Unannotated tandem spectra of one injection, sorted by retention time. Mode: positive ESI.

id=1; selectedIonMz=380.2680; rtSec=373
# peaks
378.261  100%
336.212  11%
380.273  6%
279.192  4%
301.173  3%

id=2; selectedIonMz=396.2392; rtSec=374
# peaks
317.209  100%
268.159  80%
295.154  75%
295.185  72%
267.153  64%
340.067  62%
123.120  54%
316.145  54%
278.103  52%
370.726  51%

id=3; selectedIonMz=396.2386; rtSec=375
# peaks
295.189  100%
267.156  84%
317.208  83%
294.209  55%
355.171  51%
254.185  46%
379.275  43%
393.210  42%
149.098  38%
339.194  35%

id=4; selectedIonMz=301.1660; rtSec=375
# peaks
227.137  100%
226.071  98%
189.957  96%
199.074  87%
105.069  85%
155.084  85%
177.130  85%
263.134  82%
153.019  80%
165.125  80%

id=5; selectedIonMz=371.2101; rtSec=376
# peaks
293.208  100%
275.200  83%
342.245  38%
161.130  31%
239.177  31%
121.096  28%
133.099  27%
257.193  27%
302.177  26%
301.174  26%

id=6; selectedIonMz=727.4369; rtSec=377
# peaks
378.263  100%
373.236  100%
375.246  73%
380.258  66%
391.245  53%
379.272  42%
374.238  41%
376.254  40%
390.240  35%
389.231  29%

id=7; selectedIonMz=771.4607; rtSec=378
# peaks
373.235  100%
419.182  46%
301.178  45%
424.224  33%
419.283  32%
420.294  31%
423.242  31%
409.294  30%
378.266  30%
769.457  27%

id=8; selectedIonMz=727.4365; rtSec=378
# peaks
373.237  100%
375.251  85%
378.259  61%
374.236  40%
412.243  29%
288.168  28%
361.100  28%
368.254  28%
665.353  28%
303.183  27%

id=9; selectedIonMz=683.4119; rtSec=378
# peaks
362.283  100%
361.176  97%
680.687  89%
289.139  84%
517.725  84%
681.886  84%
333.167  81%
359.223  77%
319.154  76%
531.706  76%

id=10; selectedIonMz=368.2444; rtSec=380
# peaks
301.177  100%
293.210  76%
302.174  45%
257.185  35%
289.178  34%
327.204  34%
197.074  31%
327.654  27%
97.097  27%
233.168  27%

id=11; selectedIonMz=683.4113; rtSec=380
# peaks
368.257  100%
226.949  82%
425.110  67%
301.174  63%
333.189  63%
679.481  63%
229.139  61%
396.254  58%
345.169  57%
288.161  55%

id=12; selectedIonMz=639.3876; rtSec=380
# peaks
301.170  100%
284.179  70%
226.047  64%
478.282  64%
554.293  63%
418.208  61%
358.216  60%
253.005  59%
369.265  59%
562.164  59%

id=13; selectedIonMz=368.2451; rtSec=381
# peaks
293.207  100%
301.175  77%
310.208  30%
275.200  29%
316.387  28%
317.251  28%
99.087  26%
133.954  24%
113.025  24%
357.132  24%

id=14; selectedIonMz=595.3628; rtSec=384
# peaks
509.272  100%
401.691  64%
339.184  54%
489.968  54%
522.658  54%
548.293  51%
240.970  50%
246.148  50%
309.193  50%
111.116  48%

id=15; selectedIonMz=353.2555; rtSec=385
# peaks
291.194  100%
273.187  30%
257.192  27%
277.218  25%
195.137  25%
351.248  25%
113.058  23%
263.205  23%
265.212  23%
311.210  22%

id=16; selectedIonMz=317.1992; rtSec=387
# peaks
315.224  100%
149.098  56%
173.130  48%
292.082  40%
119.107  37%
105.071  35%
239.212  35%
147.115  34%
208.215  34%
107.965  34%

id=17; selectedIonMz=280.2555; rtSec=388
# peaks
170.151  100%
189.165  100%
109.099  94%
262.256  88%
123.118  75%
151.112  75%
119.089  73%
198.187  70%
227.080  70%
162.152  68%

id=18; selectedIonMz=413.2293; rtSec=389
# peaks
377.267  100%
375.250  51%
334.270  36%
378.271  26%
338.216  14%
335.264  13%
396.288  12%
411.217  12%
376.268  11%
411.303  10%

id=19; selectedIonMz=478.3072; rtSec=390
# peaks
417.257  100%
434.256  84%
309.164  76%
413.238  62%
449.281  60%
411.225  50%
400.228  45%
197.046  43%
280.916  40%
389.091  39%

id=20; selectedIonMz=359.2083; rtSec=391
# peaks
299.198  100%
300.204  14%
301.205  10%
277.222  7%
279.197  7%
195.140  7%
295.145  6%
290.703  6%
276.875  5%
161.135  5%

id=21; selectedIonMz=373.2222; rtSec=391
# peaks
371.216  100%
155.087  61%
293.204  58%
306.152  58%
353.261  52%
333.166  50%
163.114  49%
179.141  49%
214.126  49%
317.087  48%

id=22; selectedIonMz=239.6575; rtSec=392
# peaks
218.134  100%
225.145  56%
129.063  26%
140.986  25%
150.080  25%
154.992  24%
218.075  24%
180.184  23%
126.078  22%
156.020  22%

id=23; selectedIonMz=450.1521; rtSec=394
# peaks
219.138  100%
392.211  95%
416.227  89%
332.192  86%
220.143  71%
373.242  67%
448.248  67%
333.200  66%
151.100  64%
168.064  64%

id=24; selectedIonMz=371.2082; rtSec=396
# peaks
105.069  100%
149.135  71%
227.125  48%
177.114  48%
279.273  46%
369.241  46%
258.186  43%
363.186  43%
306.048  42%
277.223  40%

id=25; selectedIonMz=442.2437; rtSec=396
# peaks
211.152  100%
381.194  89%
371.125  71%
137.133  66%
214.080  64%
388.174  61%
440.324  61%
258.107  60%
365.187  60%
175.076  59%

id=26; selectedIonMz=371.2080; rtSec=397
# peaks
369.239  100%
369.272  69%
164.111  63%
135.118  60%
105.070  52%
275.197  51%
326.185  48%
274.184  44%
151.149  44%
235.210  43%

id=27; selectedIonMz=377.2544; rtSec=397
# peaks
375.251  100%
301.138  18%
249.129  13%
335.211  13%
289.162  12%
361.289  12%
258.130  11%
134.111  11%
204.138  10%
196.078  10%

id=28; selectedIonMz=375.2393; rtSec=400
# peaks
373.237  100%
155.092  29%
354.178  25%
141.093  23%
267.157  23%
333.221  23%
277.097  23%
265.183  22%
307.889  22%
319.147  22%

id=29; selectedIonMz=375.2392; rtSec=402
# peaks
373.234  100%
333.205  39%
220.956  38%
143.142  37%
159.117  33%
168.950  31%
145.101  30%
342.239  29%
250.185  29%
133.107  28%

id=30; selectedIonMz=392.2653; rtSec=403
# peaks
149.023  100%
390.238  93%
168.043  82%
350.189  78%
162.091  77%
296.164  77%
140.113  76%
280.203  73%
217.025  72%
291.182  70%

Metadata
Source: Cyanobacteria
MS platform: maXis
Preparation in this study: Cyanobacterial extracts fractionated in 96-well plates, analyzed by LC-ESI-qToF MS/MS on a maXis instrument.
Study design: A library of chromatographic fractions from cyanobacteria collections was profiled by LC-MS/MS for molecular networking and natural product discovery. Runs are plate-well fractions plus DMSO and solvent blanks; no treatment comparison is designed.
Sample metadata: method: LC-ESI-qToF MS/MS, maXis
Dataset: Cyanobacteria
